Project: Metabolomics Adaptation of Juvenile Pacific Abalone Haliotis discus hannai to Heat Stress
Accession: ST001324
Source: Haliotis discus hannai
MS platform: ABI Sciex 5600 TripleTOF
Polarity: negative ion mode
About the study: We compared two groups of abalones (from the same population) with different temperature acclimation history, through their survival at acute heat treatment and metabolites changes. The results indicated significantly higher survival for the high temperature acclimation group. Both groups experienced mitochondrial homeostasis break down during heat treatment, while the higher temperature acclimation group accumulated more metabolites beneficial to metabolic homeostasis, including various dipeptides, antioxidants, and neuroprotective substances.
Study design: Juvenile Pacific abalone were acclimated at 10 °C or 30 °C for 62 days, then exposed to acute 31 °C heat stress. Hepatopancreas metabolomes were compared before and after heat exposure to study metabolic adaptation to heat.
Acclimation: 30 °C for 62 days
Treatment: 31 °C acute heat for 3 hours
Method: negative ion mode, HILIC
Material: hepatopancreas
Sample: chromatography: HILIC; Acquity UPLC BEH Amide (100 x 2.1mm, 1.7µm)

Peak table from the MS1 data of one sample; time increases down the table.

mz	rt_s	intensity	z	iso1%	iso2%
558.430	119	6.3e3	-	-	-
459.296	119	4.7e3	-	-	-
554.351	119	3.8e3	-	-	-
439.326	119	3.5e3	-	-	-
283.020	119	3.4e3	-	-	-
280.135	119	3.1e3	-	-	-
532.349	119	3.1e3	-	-	-
202.024	119	2.8e3	-	-	-
603.249	119	2.5e3	-	-	-
473.277	119	2.2e3	-	-	-
373.217	119	2.1e3	-	-	-
642.365	119	2.0e3	-	-	-
262.049	119	1.8e3	-	-	-
916.626	119	1.6e3	-	-	-
633.263	119	1.5e3	-	-	-
513.358	119	1.4e3	-	-	-
886.603	120	5.5e3	-	-	-
884.593	120	2.8e3	1	63	-
106.985	120	2.6e3	-	-	-
399.106	120	2.5e3	-	-	-
381.283	120	2.1e3	-	-	-
262.052	120	1.9e3	-	-	-
774.584	120	1.5e3	-	-	-
892.650	121	1.0e4	1	54	-
387.078	121	7.8e3	1	18	-
439.141	121	4.8e3	-	-	-
894.631	121	4.8e3	1	66	42
632.402	121	4.3e3	-	-	-
930.601	121	2.5e3	-	-	-
115.081	121	1.7e3	-	-	-
547.343	121	1.7e3	-	-	-
987.657	121	1.7e3	-	-	-
868.617	122	1.5e4	1	52	23
862.601	122	1.2e4	1	53	-
858.571	122	5.7e3	1	49	-
943.598	122	5.4e3	1	63	-
928.586	122	4.0e3	1	53	-
945.613	122	3.4e3	1	77	-
748.564	122	3.3e3	-	-	-
985.647	122	2.5e3	-	-	-
878.634	122	2.2e3	1	69	-
745.519	122	2.0e3	-	-	-
847.603	122	2.0e3	-	-	-
747.536	122	1.9e3	-	-	-
806.606	122	1.5e3	-	-	-
924.551	122	1.5e3	-	-	-
221.034	122	1.5e3	-	-	-
478.267	122	1.4e3	-	-	-
948.616	122	1.3e3	-	-	-
80.968	122	1.2e4	-	-	-
860.588	122	1.2e4	1	54	-
850.605	122	3.3e3	1	72	-
183.024	122	2.3e3	-	-	-
318.146	122	2.3e3	-	-	-
601.237	122	2.1e3	1	51	-
307.206	122	1.9e3	-	-	-
793.599	122	1.7e3	-	-	-
276.066	122	1.7e3	-	-	-
734.548	122	1.6e3	-	-	-
917.582	123	1.6e4	1	47	-
140.016	123	1.0e4	-	-	-
902.571	123	9.1e3	1	58	-
852.621	123	7.2e3	1	54	-
693.485	123	6.3e3	-	-	-
778.578	123	5.2e3	1	52	-
821.587	123	5.0e3	1	66	-
719.502	123	4.9e3	-	-	-
143.114	123	4.7e3	-	-	-
959.633	123	4.5e3	1	59	39
721.520	123	4.2e3	-	-	-
172.044	123	3.0e3	-	-	-
367.229	123	3.0e3	1	33	-
994.641	123	2.9e3	1	66	48
215.052	123	2.6e3	-	-	-
784.532	123	2.5e3	1	73	-
278.119	123	2.2e3	-	-	-
354.124	123	1.8e3	-	-	-
389.223	123	1.5e3	-	-	-
849.611	123	1.3e3	-	-	-
836.586	124	1.4e4	1	54	-
192.040	124	1.3e4	1	12	-
362.145	124	9.8e3	1	21	-
673.359	124	7.8e3	1	38	13
233.166	124	3.9e3	-	-	-
875.578	124	1.9e3	-	-	-
512.266	124	1.7e3	-	-	-
725.479	124	1.5e3	-	-	-
85.069	124	1.4e3	-	-	-
826.599	125	1.1e4	1	49	-
914.638	125	7.8e3	1	50	-
558.425	125	4.4e3	-	-	-
828.581	125	2.9e3	-	-	-
832.556	125	1.4e3	-	-	-
229.094	125	7.9e3	-	-	-
886.605	125	7.2e3	1	54	-
557.316	125	5.2e3	-	-	-
834.573	125	3.8e3	-	-	-
750.549	125	3.6e3	1	63	-
616.334	125	3.2e3	-	-	-
931.599	125	1.8e3	1	78	-
691.468	125	1.8e3	-	-	-
397.112	125	1.3e3	-	-	-
135.051	126	9.9e3	-	-	-
91.059	126	6.7e3	-	-	-
788.545	126	6.6e3	1	48	-
888.618	126	6.2e3	-	-	-
760.528	126	6.0e3	-	-	-
531.299	126	5.8e3	-	-	-
758.518	126	5.3e3	1	52	-
891.566	126	4.3e3	-	-	-
876.553	126	4.0e3	1	52	-
665.454	126	2.4e3	-	-	-
752.563	126	2.3e3	-	-	-
239.071	126	2.3e3	-	-	-
113.030	126	2.3e3	-	-	-
361.040	126	1.5e3	-	-	-
361.229	126	1.5e3	-	-	-
738.543	127	1.4e4	-	-	-
352.237	127	9.1e3	-	-	-
740.558	127	3.2e3	-	-	-
537.276	127	3.2e3	-	-	-
133.057	127	2.4e3	-	-	-
355.267	127	2.3e3	-	-	-
208.074	127	2.3e3	-	-	-
347.202	127	2.2e3	-	-	-
940.654	127	2.1e3	-	-	-
583.338	127	2.0e3	-	-	-
942.670	127	1.6e3	-	-	-
587.411	127	1.5e3	-	-	-
153.074	127	1.4e3	-	-	-
860.588	127	8.7e3	1	52	-
213.171	127	7.5e3	-	-	-
792.596	127	4.7e3	-	-	-
818.576	127	3.8e3	-	-	-
240.135	127	2.6e3	-	-	-
147.036	127	2.3e3	-	-	-
241.166	127	2.0e3	-	-	-
566.274	127	1.5e3	-	-	-
142.057	127	1.4e3	-	-	-
321.134	127	1.3e3	-	-	-
124.013	128	8.9e3	-	-	-
529.281	128	7.7e3	1	41	-
710.516	128	4.9e3	-	-	-
853.616	128	3.5e3	-	-	-
694.487	128	3.3e3	1	70	-
722.512	128	3.1e3	-	-	-
502.349	128	2.7e3	-	-	-
779.589	128	2.7e3	-	-	-
539.371	128	2.4e3	-	-	-
207.034	128	2.4e3	-	-	-
780.590	128	2.4e3	-	-	-
475.328	128	2.1e3	-	-	-
766.574	129	7.0e3	1	52	-
577.342	129	4.3e3	-	-	-
326.204	129	2.8e3	-	-	-
801.583	129	2.5e3	-	-	-
277.018	129	2.4e3	-	-	-
259.948	129	2.2e3	-	-	-
439.348	129	1.6e3	-	-	-
538.279	129	1.6e3	-	-	-
171.147	129	7.5e3	-	-	-
796.592	129	6.0e3	1	58	-
497.256	129	5.8e3	-	-	-
935.664	129	5.4e3	1	76	-
155.034	129	3.7e3	-	-	-
589.240	129	2.9e3	-	-	-
828.598	129	2.7e3	-	-	-
490.330	129	2.7e3	-	-	-
353.082	129	2.0e3	-	-	-
518.288	129	2.0e3	-	-	-
822.602	129	2.0e3	-	-	-
122.607	129	1.6e3	-	-	-
726.482	129	1.6e3	-	-	-
999.626	129	1.3e3	-	-	-
989.589	130	1.2e4	-	-	-
242.061	130	8.7e3	-	-	-
583.228	130	7.6e3	1	50	-
507.300	130	6.1e3	1	39	-
482.793	130	5.8e3	-	-	-
993.625	130	5.1e3	1	60	-
566.305	130	3.3e3	-	-	-
795.573	130	3.3e3	-	-	-
835.579	130	3.1e3	-	-	-
500.274	130	2.8e3	-	-	-
581.279	130	2.7e3	-	-	-
532.411	130	2.7e3	-	-	-
258.055	130	2.6e3	-	-	-
1188.861	130	2.4e3	-	-	-
273.196	130	2.0e3	-	-	-
301.902	130	2.0e3	-	-	-
619.250	130	2.0e3	-	-	-
808.554	130	1.7e3	-	-	-
357.285	130	1.6e3	-	-	-
797.349	130	1.6e3	-	-	-
805.435	130	1.6e3	-	-	-
815.566	131	1.1e4	-	-	-
325.199	131	1.1e4	-	-	-
817.618	131	5.8e3	-	-	-
264.980	131	4.5e3	-	-	-
525.287	131	3.8e3	-	-	-
633.301	131	3.3e3	-	-	-
591.356	131	3.2e3	-	-	-
512.379	131	3.1e3	-	-	-
706.280	131	3.0e3	-	-	-
893.572	131	2.9e3	-	-	-
667.473	131	2.6e3	-	-	-
152.009	131	2.3e3	-	-	-
782.539	131	2.2e3	-	-	-
217.052	131	2.0e3	-	-	-
991.594	131	2.0e3	-	-	-
691.340	131	1.6e3	-	-	-
517.283	131	9.2e3	-	-	-
798.562	131	7.0e3	1	63	-
452.355	131	6.2e3	-	-	-
248.592	131	5.1e3	-	-	-
889.542	131	3.4e3	-	-	-
577.202	131	3.0e3	-	-	-
878.572	131	2.8e3	1	72	-
675.336	131	2.7e3	-	-	-
244.038	131	2.6e3	-	-	-
627.316	131	2.5e3	-	-	-
794.586	131	2.4e3	-	-	-
773.556	131	2.4e3	-	-	-
569.293	131	2.4e3	-	-	-
147.038	131	2.2e3	-	-	-
1186.846	131	2.0e3	-	-	-
572.339	131	2.0e3	-	-	-
695.492	131	2.0e3	-	-	-
764.577	132	1.2e4	-	-	-
161.053	132	8.5e3	-	-	-
499.271	132	8.4e3	-	-	-
192.043	132	8.2e3	-	-	-
489.328	132	7.4e3	1	41	-
750.569	132	5.8e3	-	-	-
792.581	132	5.8e3	-	-	-
800.592	132	5.1e3	-	-	-
770.542	132	3.3e3	1	61	-
820.610	132	2.8e3	-	-	-
387.208	132	2.8e3	-	-	-
895.603	132	2.6e3	-	-	-
563.336	132	2.5e3	-	-	-
516.361	132	2.0e3	-	-	-
845.604	132	2.0e3	-	-	-
416.246	132	1.6e3	-	-	-
790.603	133	1.4e4	1	49	-
285.196	133	1.4e4	1	15	-
788.580	133	1.4e4	-	-	-
381.065	133	1.3e4	1	26	-
511.375	133	1.1e4	-	-	-
320.129	133	8.8e3	-	-	-
739.545	133	7.0e3	-	-	-
789.554	133	6.4e3	-	-	-
101.066	133	6.3e3	-	-	-
766.558	133	6.0e3	1	48	-
506.281	133	4.5e3	-	-	-
630.300	133	4.0e3	-	-	-
302.072	133	3.6e3	-	-	-
189.060	133	3.6e3	-	-	-
863.539	133	3.3e3	-	-	-
724.525	133	3.0e3	-	-	-
711.517	133	2.9e3	-	-	-
498.316	133	2.9e3	-	-	-
776.586	133	2.8e3	-	-	-
646.480	133	2.8e3	-	-	-
365.216	133	2.6e3	-	-	-
882.638	133	2.6e3	-	-	-
894.585	133	2.5e3	-	-	-
872.612	133	2.5e3	-	-	-
735.532	133	2.4e3	-	-	-
645.284	133	2.0e3	-	-	-
549.345	133	1.6e3	-	-	-
723.532	133	1.6e3	-	-	-
645.489	133	1.4e3	-	-	-
481.278	133	1.3e4	-	-	-
708.498	133	1.1e4	1	31	-
381.060	133	8.4e3	1	41	-
160.918	133	3.2e3	-	-	-
234.055	133	3.0e3	-	-	-
229.170	133	3.0e3	-	-	-
207.034	133	2.7e3	-	-	-
495.259	133	1.6e3	-	-	-
173.017	134	8.5e3	-	-	-
772.552	134	5.0e3	-	-	-
241.082	134	4.6e3	-	-	-
673.352	134	3.9e3	-	-	-
615.285	134	3.0e3	-	-	-
241.231	134	2.8e3	-	-	-
758.543	134	2.6e3	-	-	-
158.918	134	2.6e3	-	-	-
142.988	134	2.4e3	-	-	-
896.606	134	2.3e3	-	-	-
829.575	134	1.7e3	-	-	-
762.569	134	1.3e4	1	41	-
166.025	134	7.7e3	-	-	-
169.080	134	4.6e3	-	-	-
135.977	134	2.5e3	-	-	-
748.549	134	2.3e3	-	-	-
856.617	134	2.0e3	-	-	-
503.268	134	1.8e3	-	-	-
751.564	134	1.8e3	-	-	-
462.277	134	1.7e3	-	-	-
208.039	135	9.3e3	-	-	-
738.533	135	7.8e3	-	-	-
320.132	135	4.8e3	-	-	-
130.072	135	3.9e3	-	-	-
722.541	135	3.8e3	-	-	-
138.996	135	3.7e3	-	-	-
854.593	135	3.3e3	-	-	-
518.282	135	3.1e3	-	-	-
270.193	135	2.2e3	-	-	-
662.510	135	1.9e3	-	-	-
197.041	135	1.8e3	-	-	-
572.345	135	1.8e3	-	-	-
754.541	135	1.5e3	-	-	-
129.025	136	6.0e3	-	-	-
339.215	136	4.1e3	-	-	-
533.279	136	3.9e3	1	47	-
174.064	136	3.7e3	-	-	-
369.244	136	3.3e3	-	-	-
589.242	136	3.1e3	-	-	-
232.039	136	2.9e3	-	-	-
740.528	136	2.7e3	-	-	-
159.036	136	2.7e3	-	-	-
712.499	136	2.6e3	-	-	-
270.197	136	2.3e3	-	-	-
578.348	136	1.7e3	-	-	-
588.230	136	1.6e3	-	-	-
356.090	136	1.6e3	-	-	-
340.222	136	1.5e3	-	-	-
127.046	136	1.4e3	-	-	-
531.300	136	1.0e4	-	-	-
557.316	136	8.2e3	1	41	18
250.156	136	4.7e3	-	-	-
412.239	136	3.5e3	-	-	-
744.521	136	3.0e3	-	-	-
213.029	136	2.7e3	-	-	-
264.104	136	2.4e3	-	-	-
200.137	136	2.0e3	-	-	-
341.210	136	2.0e3	-	-	-
268.955	136	1.8e3	-	-	-
711.499	136	1.5e3	-	-	-
898.628	136	1.4e3	-	-	-
705.255	136	1.4e3	-	-	-
281.153	137	1.5e4	1	20	-
352.237	137	1.2e4	-	-	-
204.076	137	4.2e3	-	-	-
618.310	137	4.0e3	-	-	-
137.033	137	3.9e3	-	-	-
310.129	137	3.5e3	-	-	-
506.286	137	2.9e3	-	-	-
165.049	137	2.7e3	-	-	-
455.263	137	2.7e3	-	-	-
144.963	137	2.0e3	-	-	-
780.560	137	1.9e3	-	-	-
579.264	137	1.8e3	-	-	-
874.622	137	1.7e3	-	-	-
456.266	137	1.6e3	-	-	-
162.030	137	1.5e3	-	-	-
421.065	137	1.4e3	-	-	-
177.049	138	1.5e4	-	-	-
289.179	138	6.2e3	-	-	-
139.988	138	5.9e3	-	-	-
134.053	138	4.3e3	-	-	-
259.947	138	3.1e3	-	-	-
870.603	138	1.8e3	-	-	-
196.018	138	1.4e3	-	-	-
529.283	138	8.5e3	-	-	-
248.090	138	2.6e3	-	-	-
293.067	138	2.0e3	-	-	-
590.351	139	9.4e3	-	-	-
233.166	139	5.4e3	-	-	-
566.303	139	3.7e3	1	43	-
519.290	139	2.6e3	-	-	-
226.029	139	2.5e3	-	-	-
801.590	139	2.2e3	-	-	-
479.300	139	1.6e3	-	-	-
309.036	139	1.6e3	-	-	-
644.282	140	1.2e4	1	34	16
993.616	140	1.0e4	-	-	-
629.272	140	1.0e4	-	-	-
577.209	140	8.3e3	1	14	-
271.089	140	7.7e3	-	-	-
581.270	140	6.7e3	1	56	-
1006.562	140	6.1e3	-	-	-
690.332	140	5.6e3	-	-	-
219.185	140	4.4e3	-	-	-
836.550	140	3.1e3	-	-	-
689.343	140	3.0e3	-	-	-
660.256	140	2.9e3	-	-	-
837.560	140	2.7e3	-	-	-
113.948	140	2.0e3	-	-	-
765.347	140	2.0e3	-	-	-
549.271	140	2.0e3	-	-	-
828.576	140	2.0e3	-	-	-
846.596	140	1.6e3	-	-	-
330.062	140	1.6e3	-	-	-
871.597	140	1.6e3	-	-	-
796.551	140	1.6e3	1	56	-
135.051	140	1.6e3	-	-	-
568.280	140	1.0e4	1	36	15
